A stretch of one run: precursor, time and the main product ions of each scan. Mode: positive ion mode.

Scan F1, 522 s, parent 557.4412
[80.9472, 5] [167.8689, 5] [194.1190, 5] [216.9217, 7]
[220.9341, 9] [226.9503, 10] [250.9084, 5] [255.2748, 5]
[282.9761, 5] [284.2657, 5] [290.2353, 6] [441.7443, 5]
[487.4241, 5] [553.8712, 6] [554.3823, 20] [554.8961, 5]
[554.9063, 5] [557.4399, 100]

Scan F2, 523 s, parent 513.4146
[107.9620, 7] [184.8930, 5] [221.1056, 5] [242.9175, 6]
[243.9386, 5] [293.1634, 6] [305.1685, 6] [335.9326, 6]
[349.2061, 5] [362.3505, 4] [378.8991, 7] [380.8876, 5]
[399.9924, 5] [477.7379, 5] [504.6010, 5] [510.8347, 5]
[511.3691, 6] [513.4109, 100]

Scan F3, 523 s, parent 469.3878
[129.9879, 10] [140.0695, 8] [179.1030, 7] [200.9533, 6]
[360.3392, 7] [376.3009, 8] [382.9583, 8] [413.2710, 5]
[424.7514, 3] [426.3392, 7] [427.2719, 7] [428.2986, 9]
[433.2828, 7] [466.3734, 6] [466.7944, 2] [467.2457, 3]
[469.3859, 100]

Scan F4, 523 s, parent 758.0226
[117.0912, 27] [157.1193, 23] [216.9342, 19] [226.9494, 27]
[286.8603, 20] [313.1978, 25] [352.8990, 33] [365.1385, 22]
[425.3501, 20] [447.2962, 20] [477.3685, 20] [670.4544, 19]
[693.9598, 20] [729.3728, 26] [738.8948, 24] [743.0605, 28]
[756.3016, 25] [758.0206, 100]

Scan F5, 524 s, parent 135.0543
[125.1653, 17] [132.2633, 26] [135.0523, 100]

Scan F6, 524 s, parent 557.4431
[156.9890, 8] [227.0244, 8] [240.2102, 8] [270.9754, 9]
[352.9019, 9] [378.8447, 8] [411.2650, 9] [420.8837, 8]
[449.2385, 9] [489.0424, 9] [492.0378, 8] [538.5321, 9]
[546.8719, 11] [553.8942, 19] [554.3880, 26] [555.2759, 9]
[555.5009, 9] [557.4409, 100]

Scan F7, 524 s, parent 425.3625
[90.9801, 12] [167.0508, 11] [182.8465, 12] [189.0297, 11]
[200.1173, 10] [201.1709, 10] [252.8882, 8] [289.9345, 10]
[309.2758, 9] [311.6658, 6] [334.3313, 13] [348.9728, 7]
[360.3287, 10] [421.1489, 8] [421.7368, 11] [422.7995, 6]
[423.3354, 7] [425.3615, 100]

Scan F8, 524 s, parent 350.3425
[86.0611, 34] [109.1018, 26] [129.9904, 28] [145.9586, 23]
[169.0645, 21] [187.1530, 17] [197.1964, 24] [248.1412, 28]
[283.2746, 34] [296.1582, 19] [321.3178, 26] [347.7775, 18]
[350.3425, 100]

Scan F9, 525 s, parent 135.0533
[84.8935, 5] [91.9216, 4] [116.9646, 7] [118.0922, 5]
[121.0859, 16] [135.0535, 100]

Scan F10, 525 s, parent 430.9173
[90.9777, 50] [156.9866, 32] [171.1111, 24] [173.1307, 27]
[201.1259, 27] [202.1652, 25] [210.1781, 29] [221.1180, 22]
[226.9550, 100] [247.2523, 32] [253.1477, 28] [294.9289, 23]
[295.0928, 27] [311.2903, 24] [388.3649, 30] [411.3458, 24]
[429.3172, 27] [429.3796, 54]

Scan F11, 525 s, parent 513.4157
[106.9520, 6] [135.0548, 6] [140.9587, 5] [158.9639, 6]
[174.9437, 5] [226.9490, 4] [268.0207, 4] [359.7703, 3]
[362.8022, 7] [381.4507, 3] [415.1584, 6] [416.7160, 2]
[432.6880, 8] [473.2808, 6] [511.3351, 6] [511.8209, 4]
[513.4166, 100]

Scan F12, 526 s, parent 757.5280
[90.9745, 31] [216.9194, 47] [226.9508, 57] [226.9825, 30]
[288.1729, 32] [345.2415, 44] [406.3295, 42] [419.2696, 31]
[437.2882, 38] [447.2932, 30] [498.8866, 34] [561.4373, 30]
[677.7474, 31] [690.3669, 29] [746.5230, 31] [755.3358, 45]
[755.5308, 34] [757.5295, 100]

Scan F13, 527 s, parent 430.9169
[90.9746, 18] [156.9868, 18] [157.1164, 17] [158.9651, 27]
[201.0980, 13] [226.9504, 100] [250.1822, 12] [294.9380, 18]
[321.3291, 13] [338.3414, 14] [362.9117, 16] [362.9255, 12]
[411.3423, 12] [428.3062, 12] [428.3474, 14] [429.2758, 14]
[429.3223, 12] [429.3756, 25]

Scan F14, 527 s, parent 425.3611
[109.0978, 7] [174.8098, 7] [184.8992, 7] [200.9541, 8]
[226.9487, 8] [241.1085, 8] [255.2122, 5] [287.0063, 8]
[308.9056, 9] [310.8663, 10] [319.3001, 7] [360.3293, 8]
[378.8260, 7] [395.2706, 7] [397.2462, 3] [423.3325, 11]
[425.3608, 100]

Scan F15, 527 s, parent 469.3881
[135.0573, 8] [151.0973, 10] [333.9647, 5] [336.9372, 9]
[352.3290, 4] [360.3218, 14] [377.3178, 9] [404.3135, 8]
[421.3701, 5] [427.2983, 6] [451.2438, 8] [466.9682, 5]
[469.3878, 100]

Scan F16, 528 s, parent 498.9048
[90.9762, 34] [158.9639, 54] [158.9937, 14] [184.8871, 44]
[225.0714, 18] [226.9506, 100] [227.8039, 12] [227.9543, 31]
[256.1941, 30] [294.9405, 41] [362.9246, 45] [363.9312, 24]
[366.1922, 13] [388.3249, 21] [430.9180, 23] [457.2573, 37]
[481.3532, 34] [497.2965, 22]

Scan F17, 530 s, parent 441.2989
[249.1857, 19] [250.1840, 16] [282.0097, 14] [294.9399, 9]
[303.1217, 8] [315.1504, 8] [316.1575, 8] [329.2547, 8]
[344.2395, 9] [359.7916, 12] [376.0959, 10] [398.6883, 13]
[401.2379, 13] [415.4445, 2] [437.0038, 6] [439.1575, 22]
[439.3351, 14] [441.3006, 100]

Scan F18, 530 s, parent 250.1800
[123.1217, 29] [151.8602, 30] [250.1771, 100]

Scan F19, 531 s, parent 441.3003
[97.0969, 20] [109.0662, 31] [171.0118, 19] [172.1007, 3]
[247.8430, 3] [315.1535, 39] [316.1543, 16] [339.1481, 9]
[359.3582, 24] [371.1609, 18] [374.2665, 19] [377.3587, 15]
[439.3338, 27] [439.4899, 24] [441.2948, 100]

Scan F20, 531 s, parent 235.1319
[193.1200, 100] [225.9045, 100]

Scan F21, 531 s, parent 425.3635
[90.9770, 19] [97.1028, 23] [156.1351, 23] [168.9555, 11]
[173.1354, 22] [190.9070, 12] [226.2095, 24] [236.1427, 9]
[338.8514, 14] [340.7065, 15] [369.1590, 11] [379.4130, 10]
[395.2057, 12] [395.2532, 16] [422.3079, 17] [423.3139, 18]
[423.3753, 18] [425.3594, 100]

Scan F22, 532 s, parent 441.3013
[158.9588, 7] [189.0214, 7] [226.7997, 9] [238.9142, 5]
[239.0249, 7] [270.1967, 5] [327.2343, 9] [341.2986, 7]
[353.8755, 8] [358.2928, 6] [396.1007, 3] [405.2331, 6]
[435.8169, 4] [439.3366, 8] [439.3866, 6] [441.3004, 100]

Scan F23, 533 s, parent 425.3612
[196.1699, 10] [244.2279, 10] [244.8468, 6] [288.9701, 13]
[289.1764, 8] [298.9267, 7] [336.2906, 8] [360.3362, 8]
[386.2472, 9] [413.0698, 5] [422.3701, 10] [423.3721, 6]
[425.3646, 100]

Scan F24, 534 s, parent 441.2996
[134.8213, 9] [200.9058, 8] [205.1538, 7] [212.8245, 6]
[284.8198, 6] [287.8622, 6] [292.2282, 6] [315.1473, 5]
[315.1664, 6] [316.1089, 6] [324.7852, 5] [338.9400, 5]
[376.1627, 5] [378.7245, 5] [406.2265, 9] [425.2853, 5]
[438.3616, 6] [441.2986, 100]

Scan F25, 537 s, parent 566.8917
[90.9760, 15] [158.9603, 42] [159.9779, 17] [226.9521, 100]
[270.9777, 15] [306.2113, 23] [355.1588, 15] [362.9224, 47]
[364.9480, 14] [394.7981, 14] [430.9989, 18] [431.0289, 16]
[434.3634, 16] [441.2891, 22] [564.3740, 13] [564.6371, 29]
[565.1251, 18] [565.3546, 24]

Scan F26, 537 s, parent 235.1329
[107.9722, 100] [185.0253, 100] [220.1039, 90]

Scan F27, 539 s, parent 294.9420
[90.9751, 100] [119.1315, 28] [155.0706, 24] [158.9651, 46]
[159.0010, 28] [226.9526, 92] [227.9687, 20] [250.8830, 24]
[252.2710, 17] [279.1781, 5] [279.2146, 19] [280.2292, 26]
[283.1232, 14] [293.1053, 23] [293.1812, 23]

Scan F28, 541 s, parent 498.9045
[90.9757, 45] [158.9648, 40] [188.1032, 10] [192.1426, 15]
[216.9287, 9] [226.9504, 100] [292.9146, 10] [294.9347, 20]
[316.1292, 12] [320.8712, 11] [362.9232, 19] [364.9215, 9]
[388.8513, 12] [423.3462, 11] [429.1976, 16] [430.9101, 15]
[441.2925, 9] [475.4189, 11]

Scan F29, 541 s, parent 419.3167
[85.1004, 26] [121.0254, 26] [127.1508, 24] [149.0230, 100]
[167.0271, 28] [216.9258, 20] [236.9929, 22] [241.9665, 20]
[243.9382, 22] [334.1302, 26] [334.3011, 19] [350.0201, 17]
[353.1303, 26] [361.2946, 20] [374.3066, 24] [376.3120, 18]
[417.2668, 21] [417.3521, 17]

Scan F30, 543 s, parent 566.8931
[158.9605, 82] [226.9520, 100] [227.9576, 23] [228.9641, 18]
[231.9319, 21] [243.1223, 19] [294.9439, 29] [362.8280, 19]
[362.9245, 41] [385.1842, 28] [430.9234, 25] [431.9346, 19]
[557.4142, 17] [564.4327, 24] [564.6314, 61] [564.8722, 21]
[565.1296, 23] [565.3834, 35]

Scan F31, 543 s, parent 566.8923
[90.9762, 37] [158.9637, 39] [182.0940, 16] [226.0423, 14]
[226.9501, 100] [228.9521, 16] [250.1783, 17] [264.2662, 16]
[294.9315, 19] [294.9576, 16] [383.9128, 18] [406.3264, 20]
[430.9137, 60] [431.9236, 17] [455.3244, 21] [522.4362, 27]
[564.6501, 16] [564.8770, 23]

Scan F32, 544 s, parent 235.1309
[166.1675, 4] [212.0040, 13] [212.9026, 27] [222.1806, 20]
[235.1329, 100]

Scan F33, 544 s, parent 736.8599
[158.9636, 73] [184.8905, 48] [204.0697, 46] [222.9135, 47]
[226.9527, 100] [267.1776, 48] [305.8667, 46] [322.3307, 48]
[325.2151, 54] [350.3484, 57] [362.9569, 47] [390.2754, 47]
[430.9200, 53] [498.9302, 59] [503.3156, 52] [566.8831, 65]
[721.9692, 49] [733.6689, 70]

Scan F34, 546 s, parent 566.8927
[158.9641, 53] [173.0802, 19] [181.0991, 16] [221.1968, 18]
[226.9507, 100] [227.9493, 31] [294.9440, 18] [296.0953, 17]
[350.2431, 18] [362.9233, 64] [372.2216, 19] [430.9173, 69]
[455.3230, 22] [456.2911, 15] [497.8453, 19] [532.3400, 17]
[564.3885, 22] [564.6241, 17]

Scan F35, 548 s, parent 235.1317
[109.0602, 29] [113.8727, 43] [235.1312, 100]

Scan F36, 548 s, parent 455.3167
[184.8960, 12] [189.9165, 11] [193.1203, 20] [226.9524, 12]
[229.8499, 15] [319.1821, 16] [320.8650, 11] [333.6841, 6]
[335.2118, 12] [413.2717, 18] [416.3015, 10] [453.3704, 13]
[455.3138, 100]

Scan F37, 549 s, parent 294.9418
[90.9740, 38] [156.9838, 28] [158.8408, 37] [158.9653, 100]
[160.9760, 28] [185.1123, 25] [187.0195, 29] [204.9628, 17]
[226.9505, 89] [226.9822, 25] [227.1111, 25] [227.2789, 17]
[227.8250, 14] [227.9451, 20] [229.7834, 19] [271.0340, 16]
[280.0699, 15] [292.7756, 16]

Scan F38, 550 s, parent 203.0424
[90.9781, 78] [158.0947, 62] [159.0966, 88] [159.9456, 100]
[178.9861, 91] [180.9855, 62] [188.9802, 59]

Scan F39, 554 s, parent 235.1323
[136.0682, 29] [149.8786, 33] [171.9461, 37] [174.0126, 32]
[187.8763, 21] [206.9340, 4] [210.8924, 16] [235.1288, 100]

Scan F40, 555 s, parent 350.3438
[80.9523, 11] [90.9702, 15] [108.0878, 8] [147.1135, 13]
[161.1395, 12] [165.1276, 18] [184.9006, 7] [216.9211, 16]
[216.9430, 21] [268.3253, 12] [304.7786, 16] [321.3133, 19]
[333.3230, 13] [348.3211, 9] [350.3428, 100]

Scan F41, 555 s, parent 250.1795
[135.0471, 27] [202.0340, 31] [250.1830, 100]

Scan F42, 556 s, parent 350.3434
[80.9559, 30] [90.9778, 20] [97.0967, 21] [124.0768, 33]
[135.1165, 19] [139.0729, 30] [150.1298, 18] [151.8772, 19]
[166.9807, 20] [209.1173, 15] [210.1886, 21] [217.0691, 31]
[237.2193, 18] [257.1046, 31] [322.8905, 18] [333.1526, 18]
[333.2979, 18] [350.3403, 100]

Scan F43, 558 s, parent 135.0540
[128.6172, 42] [130.4711, 77] [135.0531, 100]

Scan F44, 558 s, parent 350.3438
[97.1085, 11] [127.1261, 10] [135.0519, 11] [140.0622, 9]
[196.1664, 9] [198.1911, 15] [205.0562, 9] [234.0991, 10]
[235.1105, 13] [235.1349, 10] [252.2298, 11] [303.3052, 10]
[304.2585, 8] [321.3185, 9] [333.3235, 10] [348.2288, 9]
[348.7895, 10] [350.3404, 100]

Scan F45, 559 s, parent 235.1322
[143.0177, 59] [157.9744, 63] [166.8679, 46] [177.0884, 100]
[193.1393, 72] [210.9104, 56]

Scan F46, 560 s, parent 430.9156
[90.9746, 25] [152.8816, 10] [158.9653, 24] [226.9508, 100]
[228.9698, 19] [263.1161, 8] [294.9394, 31] [303.2916, 9]
[320.8714, 8] [321.7698, 8] [338.3380, 8] [362.4412, 7]
[362.9257, 19] [363.9004, 13] [384.3488, 9] [397.8471, 12]
[428.2301, 11] [429.3050, 9]

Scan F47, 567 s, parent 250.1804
[134.8920, 37] [181.9480, 25] [229.0410, 25] [250.1801, 100]

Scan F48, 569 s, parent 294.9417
[85.1041, 17] [90.9768, 40] [91.9797, 14] [143.1201, 10]
[156.9962, 16] [158.9259, 14] [158.9640, 100] [212.7603, 11]
[221.7538, 14] [226.9530, 100] [227.9629, 10] [227.9869, 14]
[228.0380, 21] [229.2529, 15] [235.1505, 11] [249.0469, 11]
[293.1192, 12] [293.1601, 15]

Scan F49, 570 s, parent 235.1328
[153.8574, 10] [189.8810, 14] [210.8793, 11] [222.7683, 16]
[235.1333, 100]

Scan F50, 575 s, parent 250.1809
[82.9419, 100] [202.0259, 88]

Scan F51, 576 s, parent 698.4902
[158.9618, 11] [185.1311, 8] [226.9548, 31] [281.8532, 8]
[293.7052, 8] [311.2993, 7] [312.8390, 7] [430.9147, 15]
[431.9047, 10] [677.9583, 8] [680.9340, 8] [682.8712, 8]
[688.2610, 8] [688.4749, 10] [695.2863, 7] [696.2026, 9]
[696.6635, 8] [698.4877, 100]

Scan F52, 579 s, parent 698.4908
[90.9761, 9] [100.1344, 9] [175.1300, 10] [216.9289, 8]
[226.9513, 42] [227.9538, 10] [232.2044, 9] [250.1906, 9]
[294.9391, 13] [362.9422, 9] [430.9171, 15] [679.4708, 9]
[688.6727, 11] [695.4484, 10] [695.7264, 11] [696.0076, 15]
[696.7070, 9] [698.4840, 100]

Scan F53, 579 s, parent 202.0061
[90.9780, 34] [135.0544, 32] [178.9875, 100] [179.9850, 23]
[181.0058, 38] [184.9443, 44] [188.9799, 86] [202.0032, 54]

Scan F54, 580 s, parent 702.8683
[158.9661, 46] [226.9516, 100] [227.9564, 24] [350.3893, 15]
[362.9224, 49] [430.9200, 75] [437.2750, 15] [498.9042, 35]
[566.8926, 21] [633.4485, 15] [674.4521, 16] [676.7733, 16]
[682.4559, 17] [691.6676, 18] [691.8925, 18] [698.9872, 22]
[699.4876, 90] [700.0018, 42]

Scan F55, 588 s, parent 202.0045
[90.9762, 40] [135.0476, 29] [178.9865, 100] [179.1830, 19]
[180.9881, 32] [190.9868, 34]

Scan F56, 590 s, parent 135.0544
[121.0820, 41] [135.0532, 100]

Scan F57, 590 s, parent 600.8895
[158.9630, 29] [159.1436, 31] [164.9845, 22] [226.9519, 100]
[227.9592, 26] [243.9417, 27] [245.1195, 25] [260.0307, 25]
[264.9316, 22] [265.9588, 26] [294.9872, 28] [336.9202, 22]
[339.3486, 26] [362.9286, 34] [381.2543, 39] [410.2550, 33]
[517.3538, 32] [598.3313, 24]

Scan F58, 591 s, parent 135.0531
[80.0797, 11] [123.9595, 45] [135.0543, 100]

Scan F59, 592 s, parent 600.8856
[158.9636, 32] [159.9729, 32] [175.1298, 28] [202.9881, 28]
[226.9527, 100] [252.8745, 31] [267.1769, 42] [313.2043, 31]
[342.2202, 37] [360.3311, 43] [362.9246, 28] [380.2419, 31]
[418.3235, 28] [517.3229, 29] [566.8856, 30] [567.9001, 32]
[598.2738, 30] [599.1838, 37]

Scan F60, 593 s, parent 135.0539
[94.0138, 58] [121.9575, 41] [135.0543, 100]

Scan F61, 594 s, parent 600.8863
[139.0757, 28] [154.9125, 25] [158.9648, 80] [226.7545, 33]
[226.9537, 100] [263.1262, 26] [293.9714, 25] [294.9338, 30]
[294.9645, 31] [362.9258, 50] [366.2267, 29] [378.8442, 43]
[430.9073, 54] [431.9238, 33] [463.2139, 26] [557.4260, 26]
[558.3163, 31] [566.8992, 32]

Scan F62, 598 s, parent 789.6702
[158.9631, 10] [226.9484, 18] [228.9543, 10] [242.9296, 12]
[310.7205, 10] [310.9134, 10] [322.9619, 11] [360.3723, 11]
[406.3268, 100] [407.3292, 31] [408.3320, 15] [412.2719, 10]
[613.3405, 12] [764.5209, 16] [764.8566, 12] [765.1993, 10]
[779.6575, 11] [787.6135, 10]

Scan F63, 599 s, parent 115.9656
[74.9342, 24] [92.9451, 26] [94.0229, 24] [97.9962, 22]
[106.9843, 21] [110.0339, 9] [115.9643, 100]

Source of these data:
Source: Homo sapiens
Instrument: maXis
Sample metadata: method: C18 reverse phase, ESI positive, maXis; clinical group: healthy; extract: ethanol-water (1:1); material: hand skin swab
Study: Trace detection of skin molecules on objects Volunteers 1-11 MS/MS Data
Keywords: proteomics
Accession: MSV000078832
